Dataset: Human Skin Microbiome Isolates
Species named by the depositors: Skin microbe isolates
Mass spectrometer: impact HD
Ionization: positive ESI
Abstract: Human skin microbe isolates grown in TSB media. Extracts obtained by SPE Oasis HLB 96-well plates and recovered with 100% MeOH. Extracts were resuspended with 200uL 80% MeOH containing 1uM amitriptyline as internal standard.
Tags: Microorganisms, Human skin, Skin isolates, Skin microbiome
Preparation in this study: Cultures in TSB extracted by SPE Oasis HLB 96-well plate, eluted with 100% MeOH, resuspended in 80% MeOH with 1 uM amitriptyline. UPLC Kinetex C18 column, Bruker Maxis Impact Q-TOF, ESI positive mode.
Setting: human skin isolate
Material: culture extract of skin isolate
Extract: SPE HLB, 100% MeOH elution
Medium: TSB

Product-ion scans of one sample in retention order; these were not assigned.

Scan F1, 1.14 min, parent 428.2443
mz,intensity
70.0269,13
86.0612,9
130.0213,18
147.0499,61
148.0531,4
157.1086,14
227.0845,14
244.1122,100
245.1161,13

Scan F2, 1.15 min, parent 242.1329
mz,intensity
70.0268,5
84.0086,100
85.0105,5
86.0609,83
87.0637,4
91.0193,7
110.0403,4
113.0764,7
120.0501,5
129.0369,23
130.0372,5
141.0387,5
141.0751,11
152.0810,10
169.1098,20
197.1074,76
198.1094,5
225.1048,8

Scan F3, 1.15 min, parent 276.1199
mz,intensity
84.0085,12
91.0197,5
103.0216,5
120.0508,100
121.0537,8
175.0631,3
186.0693,13
231.0949,16

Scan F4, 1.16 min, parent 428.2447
mz,intensity
70.0266,12
86.0608,8
129.0733,7
130.0212,18
147.0500,55
148.0531,4
157.1084,14
227.0839,15
244.1121,100
245.1150,14

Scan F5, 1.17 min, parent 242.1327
mz,intensity
70.0267,5
84.0083,100
84.0445,3
86.0608,79
87.0639,3
91.0197,6
113.0763,8
120.0511,5
121.0348,4
129.0371,19
130.0361,4
141.0379,5
141.0750,16
152.0807,9
169.1095,18
197.1072,76
198.1108,6
225.1047,7

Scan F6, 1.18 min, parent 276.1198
mz,intensity
84.0084,11
91.0199,4
103.0218,4
120.0508,100
121.0539,7
186.0693,12
231.0945,16

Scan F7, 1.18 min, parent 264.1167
mz,intensity
70.0268,12
84.0448,7
86.0617,8
91.0198,100
103.0214,6
110.0389,6
120.0506,19
130.0365,54
144.0533,6
147.0649,23
157.0502,29
158.0345,24
171.0892,12
175.0638,91
176.0648,9
203.0609,49
245.0753,13
264.1144,9

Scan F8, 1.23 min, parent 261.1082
mz,intensity
70.0266,15
91.0196,29
103.0219,7
107.0168,100
113.0399,17
119.0191,11
120.0509,33
130.0363,17
136.0476,67
147.0174,8
154.0480,35
155.0553,30
157.0517,7
175.0627,25
188.0851,12
197.1076,13
203.0610,10
261.1092,12

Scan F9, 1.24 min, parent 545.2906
mz,intensity
119.0515,26
171.0882,8
181.0752,8
195.0552,13
199.0865,11
202.0979,8
213.0662,12
215.1195,100
216.1232,13
225.1041,8
230.0952,82
231.0971,13
261.1082,10
268.1253,7
283.0923,17
284.0889,11
316.1747,23
331.1504,23

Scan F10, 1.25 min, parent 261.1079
mz,intensity
70.0265,16
91.0196,22
107.0172,100
108.0206,6
113.0398,16
119.0191,12
120.0507,22
130.0367,7
136.0477,60
137.0497,5
147.0179,6
153.0405,6
154.0480,36
155.0557,27
175.0631,8
188.0851,9
197.1072,7
261.1075,9

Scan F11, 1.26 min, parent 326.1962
mz,intensity
70.0266,26
86.0609,11
98.0269,6
116.0399,27
183.1266,11
211.1248,4
213.1039,100
214.1069,9
272.1198,4

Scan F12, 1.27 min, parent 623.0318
mz,intensity
125.9621,4
287.9338,4
289.9301,6
331.9430,11
351.9504,9
353.9445,5
393.9628,20
395.9603,4
413.9710,14
415.9655,13
455.9823,19
457.9782,6
475.9879,20
477.9849,37
540.0039,100
541.0056,10
558.0143,31
623.0316,84

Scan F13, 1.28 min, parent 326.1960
mz,intensity
70.0267,26
86.0612,9
98.0269,6
116.0399,26
120.0500,3
183.1260,11
211.1242,5
213.1037,100
214.1068,8

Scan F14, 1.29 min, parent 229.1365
mz,intensity
70.0268,32
84.0450,5
85.0033,5
86.0608,47
98.9418,6
103.0217,6
110.0397,6
113.0771,22
116.0398,100
120.0500,22
122.9923,4
130.0355,7
130.9737,13
134.9951,6
141.0751,28
148.9881,7
169.0730,6
186.0697,7

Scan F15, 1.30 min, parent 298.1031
mz,intensity
70.0267,13
84.0087,5
84.0453,11
86.0603,13
110.0396,13
114.0605,8
120.0505,16
128.0426,8
129.0727,14
130.0377,5
132.0518,6
136.0350,25
147.0850,6
164.0689,100
165.0710,8
175.0975,6
205.0781,7
298.1045,10

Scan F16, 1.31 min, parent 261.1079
mz,intensity
70.0266,12
91.0197,18
98.0267,5
107.0171,100
108.0205,6
113.0403,15
119.0188,12
120.0507,20
130.0364,4
136.0478,58
147.0178,7
153.0402,6
154.0480,37
155.0558,26
175.0637,6
188.0851,7
197.1080,7
261.1078,8

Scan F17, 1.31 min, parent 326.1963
mz,intensity
70.0265,22
86.0609,12
98.0269,4
116.0404,21
183.1267,9
211.1248,5
213.1037,100
214.1063,8

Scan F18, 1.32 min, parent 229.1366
mz,intensity
70.0266,42
84.0094,9
84.0454,13
85.0043,9
86.0613,48
91.0195,8
103.0211,8
113.0032,12
113.0755,22
116.0398,100
116.9834,11
120.0508,34
122.9935,8
130.9725,18
134.9965,9
141.0751,35
148.9847,8
186.0702,9

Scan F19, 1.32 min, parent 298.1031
mz,intensity
70.0264,12
84.0090,7
84.0446,14
86.0610,13
110.0390,11
116.0402,6
120.0507,20
121.0537,11
128.0409,11
129.0730,13
130.0586,7
136.0342,34
147.0857,7
164.0679,100
165.0702,8
205.0765,12
229.1368,6
298.1029,13

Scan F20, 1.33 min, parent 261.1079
mz,intensity
70.0268,13
91.0198,18
98.0267,7
107.0171,100
108.0209,7
113.0400,17
119.0189,13
120.0506,24
130.0363,5
136.0477,63
147.0178,7
153.0402,5
154.0479,36
155.0556,26
175.0637,5
188.0848,9
197.1075,9
261.1072,10

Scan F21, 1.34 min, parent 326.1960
mz,intensity
70.0267,23
86.0607,11
98.0264,8
116.0400,24
183.1263,11
211.1241,5
213.1040,100
214.1069,8

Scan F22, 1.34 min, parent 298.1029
mz,intensity
70.0270,17
84.0445,22
86.0611,18
110.0395,18
120.0509,37
121.0537,17
128.0413,11
129.0736,10
130.0365,9
130.0571,8
136.0337,46
139.0581,7
164.0689,100
165.0706,10
185.0661,8
205.0788,19
244.1465,10
298.1026,23

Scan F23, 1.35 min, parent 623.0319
mz,intensity
289.9298,7
331.9429,12
333.9385,4
351.9500,9
353.9462,4
373.9551,4
393.9634,23
411.9748,4
413.9698,13
415.9650,13
455.9825,19
457.9789,5
475.9890,23
477.9850,38
540.0038,100
541.0065,10
558.0149,32
623.0316,89

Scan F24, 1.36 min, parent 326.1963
mz,intensity
70.0264,33
84.0448,3
86.0612,16
98.0270,8
110.0395,3
116.0397,31
183.1264,13
211.1242,7
213.1038,100
214.1069,8

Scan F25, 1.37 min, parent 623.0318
mz,intensity
269.9213,5
289.9290,7
331.9434,12
351.9498,8
353.9469,4
393.9621,20
413.9708,13
415.9648,12
455.9825,20
457.9775,5
475.9895,19
477.9849,37
540.0038,100
541.0057,9
558.0145,30
623.0315,91

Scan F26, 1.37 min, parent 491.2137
mz,intensity
70.0265,14
110.0394,8
116.0402,13
120.0499,7
129.0738,8
144.0535,16
164.0095,7
171.0530,23
182.0224,72
183.0259,9
183.1264,11
217.0774,8
229.1366,100
230.1403,17
244.1115,8
246.0257,11
261.1081,30
263.0548,13

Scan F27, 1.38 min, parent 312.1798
mz,intensity
70.0266,7
84.0455,7
86.0608,6
98.0630,9
110.0397,6
112.0803,18
113.0395,4
116.0400,26
139.0941,4
141.0741,7
141.1105,8
146.0333,4
153.0761,30
169.1096,25
197.1088,6
199.0869,100
200.0902,5
225.1430,6

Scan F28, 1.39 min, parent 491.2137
mz,intensity
70.0261,13
100.9902,7
110.0401,8
116.0404,9
129.0738,8
136.0480,7
144.0539,8
164.0102,7
171.0530,23
182.0221,85
183.0252,8
183.1267,12
229.1364,100
230.1403,20
244.1121,8
246.0266,10
261.1073,31
263.0532,13

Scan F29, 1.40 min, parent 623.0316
mz,intensity
269.9220,4
287.9352,5
289.9305,6
331.9428,12
351.9510,9
353.9459,6
373.9563,5
393.9628,23
413.9699,15
415.9662,12
455.9818,20
457.9784,7
475.9899,23
477.9848,43
540.0033,100
541.0052,9
558.0145,34
623.0313,94

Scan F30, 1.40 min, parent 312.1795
mz,intensity
70.0259,10
84.0451,4
98.0638,12
112.0805,16
116.0398,23
130.0359,6
139.0950,4
141.0751,5
141.1111,8
142.0605,7
153.0763,28
154.0789,4
169.1093,27
197.1082,5
197.1440,4
199.0865,100
200.0895,9
225.1399,6

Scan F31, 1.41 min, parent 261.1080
mz,intensity
70.0267,13
91.0196,11
98.0266,17
107.0171,100
108.0208,6
113.0397,15
119.0189,16
120.0507,4
136.0477,81
137.0494,6
147.0173,8
153.0403,6
154.0480,41
155.0556,25
188.0853,7
197.1077,4
233.1101,4
261.1075,9

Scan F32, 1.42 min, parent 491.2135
mz,intensity
70.0266,12
116.0406,9
129.0730,6
136.0471,6
144.0542,10
154.0250,7
164.0094,5
171.0523,21
182.0222,67
183.0259,9
183.1267,10
199.0513,6
229.1364,100
230.1389,15
244.1123,6
246.0257,9
261.1077,34
263.0538,14

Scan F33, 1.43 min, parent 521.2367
mz,intensity
107.0170,4
136.0479,16
155.0560,7
233.1107,5
261.1078,100
262.1109,20

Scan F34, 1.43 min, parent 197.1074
mz,intensity
70.0268,46
72.0422,11
83.0246,8
91.0186,7
98.0265,12
98.9423,7
100.0425,10
105.0378,6
107.0168,19
124.0827,40
137.0448,7
141.1109,11
153.0394,16
154.0477,100
155.0527,10
169.1099,27
180.0785,7
197.1070,40

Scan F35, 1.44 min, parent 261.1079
mz,intensity
70.0266,14
91.0195,12
98.0265,15
107.0171,100
108.0208,7
113.0398,16
119.0188,15
120.0508,4
136.0478,83
137.0500,7
147.0173,8
153.0400,5
154.0480,43
155.0555,27
188.0851,8
197.1072,4
233.1111,5
261.1074,10

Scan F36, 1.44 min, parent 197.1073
mz,intensity
70.0265,42
72.0424,9
98.0259,11
98.9420,4
100.0433,11
107.0176,11
111.9953,5
124.0822,39
126.0507,5
137.0429,6
141.1113,13
152.0821,7
153.0401,18
154.0479,100
155.0544,6
169.1094,24
180.0798,8
197.1069,43

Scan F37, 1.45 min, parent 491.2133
mz,intensity
70.0267,12
116.0402,9
120.0512,8
129.0740,9
136.0479,8
144.0535,8
154.0237,8
164.0098,7
171.0529,24
182.0222,77
183.0260,8
183.1261,11
229.1361,100
230.1392,17
244.1122,9
246.0261,8
261.1078,33
263.0544,13

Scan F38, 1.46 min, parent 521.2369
mz,intensity
107.0171,4
136.0479,16
155.0561,7
233.1110,5
261.1077,100
262.1111,19

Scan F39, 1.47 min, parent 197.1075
mz,intensity
70.0267,50
72.0426,13
98.0266,10
100.0424,13
107.0172,6
111.9949,5
124.0828,40
126.0497,4
137.0441,7
141.1111,10
152.0813,6
153.0395,16
154.0480,100
155.0530,7
169.1096,27
180.0792,6
197.1072,41

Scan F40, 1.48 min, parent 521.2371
mz,intensity
107.0173,4
136.0479,16
155.0559,7
233.1108,5
261.1078,100
262.1109,19

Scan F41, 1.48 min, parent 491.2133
mz,intensity
70.0267,10
110.0398,7
116.0406,9
129.0734,8
136.0477,6
154.0243,7
171.0530,25
182.0220,69
183.0259,6
183.1266,9
199.0516,6
229.1364,100
230.1391,18
244.1112,10
246.0260,9
261.1077,24
263.0540,11
427.2109,6

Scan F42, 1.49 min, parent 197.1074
mz,intensity
70.0267,46
72.0422,12
98.0264,9
100.0427,14
111.9952,6
124.0828,42
126.0488,4
137.0430,5
141.1111,13
152.0812,7
153.0401,16
154.0479,100
155.0532,6
169.1092,27
180.0789,6
197.1075,40

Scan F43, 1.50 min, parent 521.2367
mz,intensity
107.0168,4
136.0477,16
155.0556,6
233.1104,6
261.1076,100
262.1109,21

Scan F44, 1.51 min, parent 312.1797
mz,intensity
70.0270,8
84.0445,4
86.0609,5
98.0622,7
112.0804,19
113.0407,5
116.0398,23
130.0358,7
139.0956,4
141.0753,5
141.1113,6
142.0585,7
152.1161,3
153.0763,34
169.1090,21
199.0865,100
200.0896,6
225.1420,8

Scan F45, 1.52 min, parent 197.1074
mz,intensity
70.0266,38
72.0426,11
98.0260,17
100.0426,14
111.9950,4
124.0824,39
126.0497,4
137.0423,5
141.1113,12
152.0808,5
153.0402,15
154.0477,100
155.0530,7
169.1092,26
180.0793,6
197.1076,37

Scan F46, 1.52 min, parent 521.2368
mz,intensity
107.0171,4
136.0477,16
155.0557,7
233.1111,6
261.1077,100
262.1110,19

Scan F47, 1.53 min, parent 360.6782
mz,intensity
70.0263,20
84.0450,19
86.0609,19
110.0396,100
116.0397,63
129.0737,84
156.0522,17
176.0943,20
197.1077,28
198.1080,11
207.1285,11
226.0997,24
235.1013,14
251.1322,18
289.1435,15
317.0692,28
335.0796,42
355.1502,11

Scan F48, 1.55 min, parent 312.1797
mz,intensity
70.0263,9
98.0638,6
110.0408,6
112.0807,21
113.0394,4
116.0399,22
130.0368,4
139.0958,4
141.0748,8
141.1111,6
142.0596,6
153.0763,33
169.1095,24
197.1073,8
197.1438,4
199.0872,100
200.0901,7
225.1413,10

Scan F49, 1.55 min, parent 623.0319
mz,intensity
289.9302,5
290.9144,5
331.9428,12
351.9502,10
353.9478,5
360.6783,5
373.9554,5
393.9630,21
413.9699,14
415.9658,15
455.9819,18
457.9780,6
475.9897,19
477.9849,39
540.0041,100
541.0065,9
558.0154,33
623.0313,87

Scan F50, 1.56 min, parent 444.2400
mz,intensity
70.0265,15
84.0447,10
86.0615,10
120.0499,8
129.0725,8
130.0208,19
147.0500,61
166.0286,7
173.1051,29
197.1078,12
213.1036,8
227.0841,14
244.1123,100
244.1493,9
245.1137,16
249.1071,8
261.1086,8
263.0894,13

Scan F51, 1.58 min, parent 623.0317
mz,intensity
289.9295,7
291.9261,4
331.9433,12
351.9506,9
353.9454,5
360.6770,8
373.9571,4
393.9629,24
413.9696,16
415.9659,15
455.9820,19
457.9779,6
475.9891,24
477.9848,42
540.0034,100
541.0053,10
558.0148,35
623.0312,97

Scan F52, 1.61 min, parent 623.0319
mz,intensity
269.9218,5
289.9292,7
329.9469,4
331.9431,13
351.9502,10
360.6771,8
393.9633,24
395.9594,4
413.9703,14
415.9655,13
455.9824,20
457.9786,7
475.9887,24
477.9856,39
540.0034,100
541.0068,10
558.0145,33
623.0312,96

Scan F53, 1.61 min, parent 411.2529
mz,intensity
70.0265,11
72.0433,6
110.0393,6
116.0400,17
120.0504,4
144.0538,12
156.0517,3
171.1254,12
183.1269,4
197.1076,6
213.1039,100
214.1075,12
217.0792,6
219.0916,6

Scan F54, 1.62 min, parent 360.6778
mz,intensity
70.0266,25
84.0088,13
84.0448,22
86.0611,16
110.0397,100
116.0396,57
129.0732,68
156.0507,17
166.0367,13
176.0963,20
197.1071,23
226.1008,18
235.1030,12
251.1331,11
289.1424,11
317.0710,17
335.0804,28
337.1389,12

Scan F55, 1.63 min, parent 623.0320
mz,intensity
116.0396,5
289.9297,6
291.9248,4
331.9425,12
351.9500,8
353.9470,5
360.6777,11
393.9630,24
413.9709,13
415.9666,14
455.9822,21
457.9781,6
475.9891,22
477.9848,39
540.0037,100
541.0076,9
558.0148,29
623.0316,92

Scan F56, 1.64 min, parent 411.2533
mz,intensity
70.0265,11
72.0433,3
110.0392,5
116.0400,18
120.0506,4
144.0538,11
156.0509,4
171.1250,12
197.1070,4
199.1245,3
213.1038,100
214.1069,14
217.0786,4
219.0904,5

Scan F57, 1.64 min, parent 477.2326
mz,intensity
70.0264,13
124.0096,8
144.0539,86
145.0574,13
150.0291,36
151.0366,46
157.0719,32
168.0416,28
183.1261,10
197.1065,9
214.0336,30
217.0780,39
229.1364,100
230.1400,19
249.0734,17
261.1081,9
283.0916,53
284.0941,8

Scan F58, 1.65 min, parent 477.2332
mz,intensity
70.0269,18
124.0101,8
136.0479,7
144.0539,77
150.0284,37
151.0362,47
157.0722,36
168.0417,25
183.1261,8
197.1079,6
214.0343,27
217.0777,30
229.1361,100
230.1390,15
249.0750,17
261.1077,6
283.0916,51
284.0955,9

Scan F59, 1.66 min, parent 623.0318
mz,intensity
116.0400,5
289.9294,8
331.9423,13
351.9500,8
353.9449,5
360.6782,12
373.9553,5
393.9634,25
413.9717,14
415.9647,15
455.9832,18
457.9780,8
475.9887,23
477.9850,42
540.0035,100
541.0074,9
558.0142,34
623.0321,93

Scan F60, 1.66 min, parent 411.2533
mz,intensity
70.0269,11
72.0421,5
110.0394,7
116.0402,19
120.0507,4
144.0541,11
156.0511,5
171.1250,11
183.1279,3
197.1081,3
213.1038,100
214.1069,15
217.0778,4
219.0912,6
225.0481,3
